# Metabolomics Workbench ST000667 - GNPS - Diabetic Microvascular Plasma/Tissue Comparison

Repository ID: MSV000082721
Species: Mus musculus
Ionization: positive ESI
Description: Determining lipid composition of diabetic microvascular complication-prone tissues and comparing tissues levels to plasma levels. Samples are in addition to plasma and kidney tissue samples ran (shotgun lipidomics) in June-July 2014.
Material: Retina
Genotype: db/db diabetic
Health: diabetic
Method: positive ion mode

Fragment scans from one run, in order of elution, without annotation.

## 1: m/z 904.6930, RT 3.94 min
m/z 904.6990:10000, 887.7066:652, 887.3652:2079, 718.7761:147, 358.3135:414

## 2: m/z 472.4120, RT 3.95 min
m/z 472.4153:10000, 455.3188:2395, 455.3068:1915, 455.2240:1437, 411.9912:3188, 377.3191:1307, 333.7903:1641, 274.9824:372, 59.0626:6597

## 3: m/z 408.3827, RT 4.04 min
m/z 408.3820:3813, 391.3556:3567, 391.2849:3923, 373.3459:411, 279.1587:1278, 195.1217:446, 167.0354:1528, 149.1295:390, 149.0228:10000, 71.0864:299

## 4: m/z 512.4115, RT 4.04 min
m/z 512.4097:10000, 495.3876:362, 383.2652:956, 327.1900:2355, 219.1916:723, 219.1702:4390, 177.1046:650, 163.1115:3533, 133.0873:563, 107.0505:674

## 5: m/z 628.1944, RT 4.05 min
m/z 628.1921:3677, 445.1146:2299, 429.0866:1672, 371.1023:10000, 355.0683:8794, 341.0168:1471, 297.0830:1177, 281.0523:1411, 266.9987:1215, 223.0643:2344

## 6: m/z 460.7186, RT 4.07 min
m/z 460.7176:5024, 455.1142:999, 455.0967:2247, 415.1591:715, 378.0484:3413, 377.0493:3799, 227.0602:706, 119.0875:10000, 91.0612:894, 91.0543:3909

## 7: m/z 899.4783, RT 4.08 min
m/z 891.4440:268, 891.3842:10000, 891.3457:1858, 891.3197:536, 887.4075:268, 292.2075:461

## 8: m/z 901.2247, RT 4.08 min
m/z 894.3792:250, 892.3914:2500, 885.3664:10000, 767.3232:464

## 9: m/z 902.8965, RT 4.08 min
m/z 902.8983:240, 886.3688:3933, 885.3650:10000, 807.3203:901, 768.2925:231, 767.2885:1220, 689.2426:490, 649.2108:382

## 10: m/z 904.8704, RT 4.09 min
m/z 904.8748:435, 889.3764:206, 888.3751:530, 887.3731:10000, 886.3701:562, 885.3659:1808, 809.3254:568, 769.2934:659, 768.2894:268, 691.2493:203

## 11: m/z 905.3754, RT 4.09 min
m/z 888.3763:10000, 887.3713:972, 886.3696:1570, 885.3653:2057, 810.3289:434, 770.2964:462, 769.2940:337

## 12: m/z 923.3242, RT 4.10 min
m/z 923.3226:10000, 907.3414:538, 903.4095:129, 903.3790:271, 902.4133:573, 902.3822:228, 886.3663:2000, 885.3649:3755, 768.2969:152, 767.2870:349

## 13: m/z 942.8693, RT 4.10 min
m/z 942.8696:4834, 934.3707:697, 904.4718:343, 904.3433:10000, 885.3671:4351, 807.3365:405, 649.2057:472, 552.4474:335, 552.4174:1953, 59.0622:335

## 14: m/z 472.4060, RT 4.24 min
m/z 472.4121:10000, 413.2724:850, 412.2773:607, 411.9707:364, 370.2729:460, 352.2609:2019, 351.2705:336, 351.2518:672, 195.0352:501, 59.0629:5488

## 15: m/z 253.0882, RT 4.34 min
m/z 253.0898:967, 195.0364:10000, 152.9887:299, 134.9786:673, 116.9684:7441, 114.9511:293, 88.9371:253, 59.0631:4124

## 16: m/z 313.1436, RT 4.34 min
m/z 226.9912:354, 205.0868:3049, 149.0234:10000, 118.0907:341, 91.0555:7803

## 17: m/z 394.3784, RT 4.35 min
m/z 377.3329:4568, 377.3167:2678, 377.2645:10000, 311.0114:1787, 293.0126:2881, 232.9845:2568, 195.1243:6938, 133.0831:1683, 89.0591:1531, 59.0626:4392

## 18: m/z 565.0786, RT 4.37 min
m/z 565.0826:778, 490.4326:219, 371.0556:10000, 353.0435:325, 329.0217:414, 329.0028:1075, 311.0002:1219, 294.9994:297, 268.9557:486, 195.0371:3406

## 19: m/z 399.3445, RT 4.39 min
m/z 399.3449:10000, 381.3214:1711, 356.9806:1508, 338.9670:6148, 299.1636:7037, 274.9707:968, 256.9674:2248, 199.0728:3434, 123.1175:1058, 59.0623:1107

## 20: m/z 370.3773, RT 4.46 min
m/z 370.3794:2535, 353.3455:1212, 353.3348:351, 353.3078:632, 353.2770:878, 335.3348:410, 312.3251:2659, 311.2956:330, 293.2474:1152, 59.0629:10000

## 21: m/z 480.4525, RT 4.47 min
m/z 480.4489:7892, 420.3370:3162, 373.0984:5960, 357.0657:7193, 355.0718:5234, 297.0779:2127, 281.0514:10000, 225.0608:2931, 223.0881:2305, 59.0620:4309

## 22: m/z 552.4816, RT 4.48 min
m/z 552.4885:10000, 535.5536:356, 535.4515:7827, 430.3736:985, 430.3544:586, 364.3329:294, 364.3156:612, 214.8973:470, 133.0830:474, 89.0600:309

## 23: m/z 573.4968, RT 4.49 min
m/z 573.4987:10000, 556.4436:334, 511.2346:320, 500.4072:1057, 217.0178:209, 195.0388:237, 195.0310:679, 140.1452:134, 123.1230:126, 116.9676:153

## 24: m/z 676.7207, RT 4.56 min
m/z 339.3451:9956, 338.3415:10000, 322.3195:1481, 321.3157:1575, 304.3081:712, 303.3051:772

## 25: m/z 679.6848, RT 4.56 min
m/z 679.6867:10000, 342.3551:1927, 342.1006:1528, 341.3486:6934, 341.0916:1447, 340.3483:9331, 339.3454:7915, 338.3401:3618, 322.3191:1577, 304.3099:1337

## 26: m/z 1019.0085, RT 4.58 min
m/z 1019.0177:1669, 681.6805:6216, 344.3494:10000, 343.3495:490

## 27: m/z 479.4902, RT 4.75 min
m/z 479.4954:10000, 462.4481:696, 462.4190:1159, 376.3501:1882, 356.0684:1381, 298.2233:1304, 242.1638:1006, 151.0959:663, 123.1115:718, 59.0636:941

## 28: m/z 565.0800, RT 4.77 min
m/z 565.0828:1531, 509.1892:797, 371.0545:10000, 353.0515:447, 329.0066:1335, 310.9991:358, 268.9495:405, 195.0359:2402

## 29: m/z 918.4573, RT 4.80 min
m/z 918.4619:10000, 901.4299:254, 831.4260:2300, 733.4624:220, 521.1967:402, 503.1856:6182, 223.9727:166

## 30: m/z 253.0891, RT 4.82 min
m/z 253.0893:1068, 195.0360:10000, 152.9896:215, 134.9780:530, 116.9680:7305, 114.9525:280, 88.9377:254, 59.0629:4170

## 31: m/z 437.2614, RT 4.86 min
m/z 437.2633:4910, 420.3191:10000, 316.9861:1140, 314.9824:1028, 276.1716:1064, 256.9619:4839, 150.0257:1418, 149.0228:3406, 71.0875:1272, 59.0640:2167

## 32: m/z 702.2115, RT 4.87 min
m/z 702.2128:10000, 667.1754:1378, 445.1203:4507, 429.0888:4771, 371.1011:6221, 355.0695:6963, 341.0183:2661, 297.0819:1226, 281.0512:1783, 223.0644:1517

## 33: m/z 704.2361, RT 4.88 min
m/z 669.1744:4269, 447.1175:7938, 445.1205:4202, 431.0865:8080, 429.0911:4038, 373.0998:9070, 372.1033:4137, 371.1023:5997, 357.0674:10000, 355.0706:8068

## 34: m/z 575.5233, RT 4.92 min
m/z 558.4615:10000, 540.4481:468, 517.4723:1561, 292.2017:544

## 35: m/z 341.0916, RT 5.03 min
m/z 341.0908:10000, 280.9754:953, 265.0638:463, 259.0704:916, 229.0439:1830, 221.0337:846, 179.0042:381, 152.0655:351

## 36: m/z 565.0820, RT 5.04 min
m/z 565.0784:1418, 371.0540:10000, 353.0455:345, 329.0077:1421, 310.9959:1006, 294.9992:211, 268.9523:353, 195.0363:1979

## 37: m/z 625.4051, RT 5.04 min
m/z 625.4019:4905, 607.1206:862, 431.1106:5811, 389.0576:1379, 371.0552:1011, 330.9344:954, 237.0833:10000, 195.0385:2808

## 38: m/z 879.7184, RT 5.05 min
m/z 879.7303:10000, 694.5159:5225, 694.4918:6791, 491.5040:6154, 253.0840:2524, 207.9974:2288

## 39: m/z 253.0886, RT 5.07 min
m/z 253.0889:1166, 195.0361:10000, 152.9890:259, 134.9775:595, 116.9682:6733, 114.9526:249, 88.9376:262, 59.0630:3813

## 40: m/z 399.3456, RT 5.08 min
m/z 399.3465:4122, 382.3747:3015, 338.9855:2839, 338.9667:5181, 299.1616:10000, 256.9644:1978, 255.1954:1848, 199.0709:5494, 59.0632:2948, 57.0718:1194

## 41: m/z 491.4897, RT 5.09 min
m/z 491.4963:10000, 474.4476:670, 456.3524:1095, 418.4039:1835, 418.3912:944, 335.3416:422, 237.0819:355, 195.0333:537, 59.0623:4736, 58.0714:352

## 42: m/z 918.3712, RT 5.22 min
m/z 918.3666:490, 909.5703:279, 909.5388:1271, 908.5469:712, 901.3418:10000, 783.2687:388, 725.5608:429, 724.5338:968, 723.5308:2177, 503.1849:288

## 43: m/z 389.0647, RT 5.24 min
m/z 389.0630:580, 371.0535:1971, 195.0358:10000, 134.9797:433, 116.9677:2844

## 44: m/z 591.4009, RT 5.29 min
m/z 591.4020:6274, 533.3487:10000, 487.0494:459, 460.9875:335, 448.9764:330, 445.0188:1279, 427.0156:1110, 386.3383:409, 195.0348:363, 59.0626:1052

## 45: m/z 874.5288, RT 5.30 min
m/z 874.5329:10000, 857.4857:73, 815.4542:1996, 771.1375:139, 691.4642:1718, 689.6501:98, 689.6337:109, 520.4888:228, 146.9828:126

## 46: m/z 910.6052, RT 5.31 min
m/z 852.5445:384, 725.5386:10000, 724.5333:1726, 723.5331:870

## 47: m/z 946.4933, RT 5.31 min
m/z 946.4894:10000, 902.4245:142, 859.4609:1936, 859.4291:438, 725.5414:445, 599.4883:520, 531.2174:6416, 503.1851:370

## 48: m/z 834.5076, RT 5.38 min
m/z 834.5085:10000, 693.4860:8442, 649.5176:3020

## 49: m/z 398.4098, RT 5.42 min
m/z 398.4093:2849, 380.3065:290, 340.3579:2295, 59.0626:10000

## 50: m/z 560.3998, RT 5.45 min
m/z 560.3995:1361, 442.0013:274, 441.9826:206, 195.0355:10000, 134.9798:360, 116.9685:1201

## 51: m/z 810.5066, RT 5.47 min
m/z 810.5071:10000, 669.4848:8984, 625.5161:1432, 385.2753:578

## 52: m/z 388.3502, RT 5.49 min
m/z 388.3547:10000, 371.3134:1093, 371.2304:757, 284.2948:2954, 284.2833:652, 267.2797:856, 259.1839:2328, 196.0350:733, 195.0472:609, 129.0536:1608

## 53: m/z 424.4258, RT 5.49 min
m/z 424.4276:6416, 407.3531:1065, 407.2506:852, 389.3855:417, 364.2535:604, 239.1499:3264, 149.0213:515, 133.0841:487, 89.0615:598, 59.0625:10000

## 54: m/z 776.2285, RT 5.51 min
m/z 776.2338:10000, 741.2030:2363, 503.1074:2329, 445.1224:2351, 429.0966:1400, 429.0788:1140, 371.0978:3689, 355.0685:6006, 341.0224:1504, 281.0497:2349

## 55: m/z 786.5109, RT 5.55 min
m/z 786.5050:10000, 645.4852:9829, 601.5190:1376, 385.2734:261

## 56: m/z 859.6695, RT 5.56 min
m/z 859.6641:10000, 842.4965:206, 805.5416:425, 804.5503:410, 674.5267:468, 674.5115:314, 673.5474:171, 623.5050:361, 623.4872:158, 184.0736:1234

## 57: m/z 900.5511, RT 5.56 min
m/z 900.5480:10000, 897.6591:76, 841.4756:1772, 717.4822:1818, 695.4999:115

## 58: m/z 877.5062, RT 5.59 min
m/z 860.5366:2166, 854.5137:2880, 818.4733:2818, 817.5509:1408, 717.4922:5277, 600.5172:10000, 599.5014:1206, 184.0737:8730

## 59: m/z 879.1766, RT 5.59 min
m/z 875.7371:333, 184.0731:10000, 124.9993:395, 86.0974:218

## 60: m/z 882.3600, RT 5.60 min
m/z 880.5637:3812, 879.5770:2099, 878.5825:633, 878.5574:1110, 702.5098:463, 697.5209:10000, 696.4970:1231, 186.0749:1454, 185.0765:2187, 184.0739:6826

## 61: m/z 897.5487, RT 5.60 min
m/z 897.5424:10000, 881.5826:2311, 880.5791:589, 880.5504:886, 879.5649:2224, 878.5786:969, 878.5469:840, 733.4338:496, 733.4113:579, 550.3287:1929

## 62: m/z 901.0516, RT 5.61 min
m/z 901.0453:593, 842.4754:520, 841.4733:6971, 718.4809:581, 717.4820:10000, 695.5020:547, 513.2327:331, 146.9805:240

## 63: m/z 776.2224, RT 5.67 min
m/z 776.2214:10000, 741.1870:4963, 503.1027:1481, 445.1451:1300, 445.1227:2454, 429.0841:2734, 371.0971:6816, 355.0698:3411, 341.0172:2402, 281.0503:2603

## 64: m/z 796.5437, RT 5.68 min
m/z 796.5456:1832, 779.5200:1166, 623.4994:10000

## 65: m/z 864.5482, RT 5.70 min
m/z 864.5452:10000, 855.5724:328, 854.5616:640, 806.5609:5488, 805.5459:552, 696.5201:223, 695.5017:7227, 675.5427:170, 184.0740:772, 170.0569:315

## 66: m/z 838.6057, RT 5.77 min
m/z 780.5535:1875, 697.5095:10000, 696.5051:1552, 695.4998:754, 184.0736:234

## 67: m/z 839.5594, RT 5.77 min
m/z 781.5547:4331, 780.5583:478, 698.5123:10000, 697.5074:2565, 696.5061:1745, 184.0731:587

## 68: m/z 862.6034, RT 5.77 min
m/z 862.6003:1259, 804.5514:10000, 802.5456:363, 721.5163:1552, 677.5447:265, 184.0737:1110

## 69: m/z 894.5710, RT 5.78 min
m/z 894.5723:9297, 836.5196:9492, 695.5004:10000

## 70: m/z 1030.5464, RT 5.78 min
m/z 1030.5485:4368, 972.3977:455, 972.3697:1035, 837.5693:282, 836.5884:211, 836.5214:10000, 725.5602:262, 695.5009:7104

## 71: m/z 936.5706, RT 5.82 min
m/z 936.5675:9497, 878.5671:4053, 751.5637:10000, 184.0739:352

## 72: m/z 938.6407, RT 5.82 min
m/z 880.5809:10000, 753.5696:1307, 752.5639:231, 184.0735:745

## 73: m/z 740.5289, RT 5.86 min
m/z 723.5165:769, 599.4915:8966, 598.4885:1581, 597.4850:933, 551.5007:10000, 546.5058:7432, 545.5031:1616, 313.2703:301, 312.2586:427, 311.2560:300

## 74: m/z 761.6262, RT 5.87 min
m/z 761.6232:1265, 703.5709:10000, 184.0728:2568

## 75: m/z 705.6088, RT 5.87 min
m/z 703.3058:206, 687.5702:430, 186.0782:1346, 185.0764:3170, 184.0734:10000, 124.9998:235

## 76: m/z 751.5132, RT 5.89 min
m/z 751.5071:4033, 707.5775:350, 706.5434:525, 706.5135:525, 703.6018:524, 610.4891:10000, 557.5128:622, 184.0892:268, 184.0745:625

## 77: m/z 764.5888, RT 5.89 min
m/z 764.5866:1372, 706.5347:10000, 623.4944:273, 184.0734:1801

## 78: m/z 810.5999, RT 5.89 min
m/z 810.5997:8884, 767.4585:2437, 751.5355:2983, 728.5129:3661, 669.4808:4530, 647.4841:511, 627.5427:638, 625.5154:10000, 545.4542:493, 339.2875:456

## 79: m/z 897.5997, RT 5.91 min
m/z 897.5895:3621, 839.5353:2181, 703.5709:10000, 698.5135:1918, 697.5181:219, 184.0725:1732

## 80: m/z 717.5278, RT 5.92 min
m/z 706.5508:3500, 706.5276:10000, 609.2483:650, 184.0748:8349

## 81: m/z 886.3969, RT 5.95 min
m/z 886.3952:769, 871.5304:520, 871.3005:867, 871.0471:422, 869.3681:10000, 791.3245:1012, 751.2929:1559, 673.2468:675, 633.2158:824, 395.2383:592

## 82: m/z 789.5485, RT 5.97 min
m/z 648.5045:10000, 647.5021:904, 604.5357:1838, 577.5164:378

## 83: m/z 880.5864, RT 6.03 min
m/z 880.5787:10000, 863.5526:89, 822.6004:750, 793.4751:438, 695.5009:2673, 603.5335:737, 398.2701:66, 184.0732:1323

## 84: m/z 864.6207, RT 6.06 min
m/z 864.6175:1177, 806.5647:10000, 184.0731:1045

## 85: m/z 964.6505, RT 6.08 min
m/z 964.6522:3386, 906.6396:1154, 906.5958:10000, 905.5059:304, 904.5367:6279, 844.5100:453, 828.5540:727, 807.5812:790, 806.5507:992, 184.0713:1114

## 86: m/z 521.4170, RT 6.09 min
m/z 521.4158:3047, 465.3577:10000, 433.3714:707, 433.3290:6367, 195.0400:1187, 183.0648:919, 181.0523:3538, 153.0507:701

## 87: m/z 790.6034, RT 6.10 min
m/z 790.5948:2402, 732.5531:10000, 649.5216:536, 605.5435:239, 369.3517:587, 184.0739:1317

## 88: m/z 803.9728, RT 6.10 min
m/z 787.4822:2896, 783.6000:1083, 783.5810:3609, 732.5438:2094, 369.3527:496, 184.0731:10000

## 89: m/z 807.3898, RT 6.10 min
m/z 804.9779:395, 185.0763:1282, 184.0738:10000, 124.9999:485, 86.0977:207

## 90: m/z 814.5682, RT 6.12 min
m/z 673.5182:10000, 629.5413:1184, 628.5383:256

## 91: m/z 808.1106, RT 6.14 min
m/z 804.9761:286, 185.0765:1664, 184.0736:10000, 125.0001:431, 86.0981:219

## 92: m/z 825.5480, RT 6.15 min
m/z 825.5419:10000, 783.5905:767, 783.5615:1686, 782.5649:885, 739.5673:662, 652.5314:1508, 623.5140:790, 550.3321:771, 547.5187:3374, 184.0731:1685

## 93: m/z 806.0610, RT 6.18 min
m/z 804.5529:699, 783.5858:484, 782.5640:1679, 760.5622:823, 759.5654:1098, 746.4792:4608, 745.4686:484, 622.4891:4865, 621.4803:949, 184.0730:10000

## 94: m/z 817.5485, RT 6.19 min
m/z 800.5488:313, 784.5714:406, 783.5720:512, 782.5690:299, 759.5710:10000, 758.5668:1149, 628.5360:2861, 627.5344:289, 185.0763:222, 184.0732:1639

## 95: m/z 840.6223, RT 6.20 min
m/z 840.6179:1362, 782.5662:10000, 655.5547:337, 184.0732:1208

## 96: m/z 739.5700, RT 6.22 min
m/z 739.5654:10000, 720.5552:118, 680.4979:2532, 598.4965:71, 598.4730:72, 556.5034:1503, 545.5073:103, 516.5080:108, 184.0745:110, 146.9814:73

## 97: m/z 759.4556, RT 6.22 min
m/z 757.1301:629, 185.0762:2664, 184.0736:10000, 125.0002:467, 86.0976:216

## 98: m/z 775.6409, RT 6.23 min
m/z 775.6470:1444, 758.5723:325, 758.5540:311, 717.5848:10000, 699.5922:212, 623.5001:3037, 387.2886:279, 313.2726:347, 184.0736:2698

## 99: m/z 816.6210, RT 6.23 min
m/z 816.6195:1486, 758.5657:10000, 184.0736:1378

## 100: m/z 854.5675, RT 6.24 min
m/z 854.5632:10000, 819.2021:265, 795.4904:1470, 671.4994:1648, 651.5198:320, 447.1115:270, 373.1039:340, 372.1026:217, 359.0688:339, 357.0683:430

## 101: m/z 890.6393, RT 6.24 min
m/z 890.6349:1729, 832.5828:10000, 184.0736:1142

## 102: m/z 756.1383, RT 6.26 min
m/z 736.5389:1836, 696.4722:1785, 572.4716:2158, 571.4908:2157, 561.5270:10000, 560.5258:2669, 559.5258:3201, 184.0737:7975, 124.9994:252

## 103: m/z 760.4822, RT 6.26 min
m/z 758.1226:224, 186.0785:1033, 185.0763:3007, 184.0737:10000, 125.0011:246

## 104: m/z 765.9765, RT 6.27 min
m/z 624.5030:10000, 623.5016:1095

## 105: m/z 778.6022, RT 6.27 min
m/z 720.5488:10000, 637.5057:263, 625.5059:1185, 623.5024:5147, 184.0734:2305

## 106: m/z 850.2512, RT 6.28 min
m/z 850.2493:10000, 815.2205:1505, 503.1110:743, 445.1147:1772, 429.0868:2024, 371.0991:3489, 355.0705:4707, 341.0195:1052, 297.0894:445, 281.0518:701

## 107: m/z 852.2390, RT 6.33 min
m/z 852.2455:10000, 817.1978:1588, 808.5707:6475, 666.5479:1841, 625.5081:2084, 447.1217:1703, 371.0944:1730, 357.0667:1609, 355.0717:2076, 184.0737:3994

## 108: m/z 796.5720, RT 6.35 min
m/z 791.5389:1091, 790.5453:1193, 785.5871:2033, 784.5876:2929, 649.5167:6113, 611.5410:1304, 436.2812:793, 361.2742:10000, 338.3055:2299, 184.0740:4102

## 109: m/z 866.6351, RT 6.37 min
m/z 866.6345:1919, 808.5836:10000, 184.0739:1045

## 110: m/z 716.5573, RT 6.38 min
m/z 716.5493:10000, 575.5017:8169, 184.0736:2703

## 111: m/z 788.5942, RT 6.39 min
m/z 788.5914:10000, 730.5240:267, 647.4913:654, 603.5292:3442, 594.5814:180, 253.0908:732, 195.0360:138, 186.0776:502, 185.0757:356, 184.0732:1128

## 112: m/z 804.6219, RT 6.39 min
m/z 804.6132:1970, 746.5657:10000, 649.5158:353, 184.0723:1315

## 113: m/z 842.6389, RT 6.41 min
m/z 842.6293:1707, 784.5791:10000, 184.0729:1105

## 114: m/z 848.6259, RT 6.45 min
m/z 790.5679:10000, 788.5006:288, 649.5112:1954, 184.0732:1857

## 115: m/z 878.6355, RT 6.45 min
m/z 878.6317:1606, 820.5811:10000, 184.0740:1129

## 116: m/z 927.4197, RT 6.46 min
m/z 927.4222:10000, 868.5924:147, 867.5753:342, 867.5154:635, 733.6088:4165, 733.5663:150, 732.6080:1708, 185.0786:135, 184.0721:758, 59.0627:238

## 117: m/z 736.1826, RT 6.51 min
m/z 733.2037:375, 185.0763:2637, 184.0733:10000, 125.0002:624, 86.0983:298

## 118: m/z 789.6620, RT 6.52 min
m/z 789.6506:757, 746.4830:573, 731.5998:10000, 730.4824:486, 648.5030:437, 625.5167:812, 606.5004:338, 604.5374:650, 603.5303:253, 184.0725:2559
